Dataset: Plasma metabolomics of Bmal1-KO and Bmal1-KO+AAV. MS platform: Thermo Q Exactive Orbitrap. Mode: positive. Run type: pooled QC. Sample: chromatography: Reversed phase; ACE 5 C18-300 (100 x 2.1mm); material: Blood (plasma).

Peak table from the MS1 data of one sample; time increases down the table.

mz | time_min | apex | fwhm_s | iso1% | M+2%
139.963 | 3.62 | 8.5e4 | 163 | - | -
114.971 | 3.62 | 7.1e4 | 207 | - | -
179.106 | 3.62 | 5.0e4 | 200 | - | -
161.096 | 3.62 | 5.0e4 | 77 | - | -
132.998 | 3.62 | 3.9e4 | 180 | - | -
164.115 | 3.62 | 2.5e4 | 24 | - | -
195.101 | 3.62 | 2.4e4 | 46 | - | -
110.009 | 3.62 | 1.9e5 | 204 | - | -
163.965 | 3.62 | 1.4e5 | 188 | - | -
119.049 | 3.62 | 1.1e5 | 5 | - | -
116.966 | 3.62 | 6.6e4 | 190 | - | -
297.081 | 3.62 | 5.1e4 | 203 | 29 | -
119.085 | 3.62 | 4.6e4 | 201 | - | -
157.158 | 3.62 | 3.9e4 | 38 | - | -
170.071 | 3.62 | 3.5e4 | 5 | - | -
118.942 | 3.62 | 3.5e4 | 56 | - | -
167.033 | 3.62 | 2.1e4 | 188 | - | -
257.146 | 3.63 | 2.1e5 | 5 | - | -
153.064 | 3.63 | 9.3e4 | 5 | - | -
140.995 | 3.63 | 8.1e4 | 203 | - | -
130.016 | 3.63 | 7.4e4 | 203 | - | -
121.101 | 3.63 | 6.1e4 | 239 | - | -
113.069 | 3.63 | 3.9e4 | 5 | - | -
126.955 | 3.63 | 3.1e4 | 197 | - | -
184.960 | 3.63 | 3.0e4 | 198 | - | -
185.189 | 3.63 | 3.0e4 | 78 | - | -
160.972 | 3.63 | 2.9e4 | 86 | - | -
169.158 | 3.63 | 2.6e4 | 29 | - | -
272.053 | 3.63 | 2.6e4 | 5 | - | -
114.956 | 3.63 | 2.3e4 | 68 | - | -
145.954 | 3.63 | 9.7e4 | 200 | - | -
236.938 | 3.63 | 7.5e4 | 217 | - | -
112.006 | 3.63 | 2.8e4 | 92 | - | -
111.009 | 3.63 | 2.4e4 | 75 | - | -
112.956 | 3.63 | 2.3e4 | 11 | - | -
156.014 | 3.63 | 2.3e4 | 25 | - | -
143.143 | 3.64 | 4.8e4 | 204 | - | -
121.028 | 3.64 | 3.0e4 | 100 | - | -
122.060 | 3.64 | 2.2e4 | 20 | - | -
215.200 | 3.64 | 2.1e4 | 22 | - | -
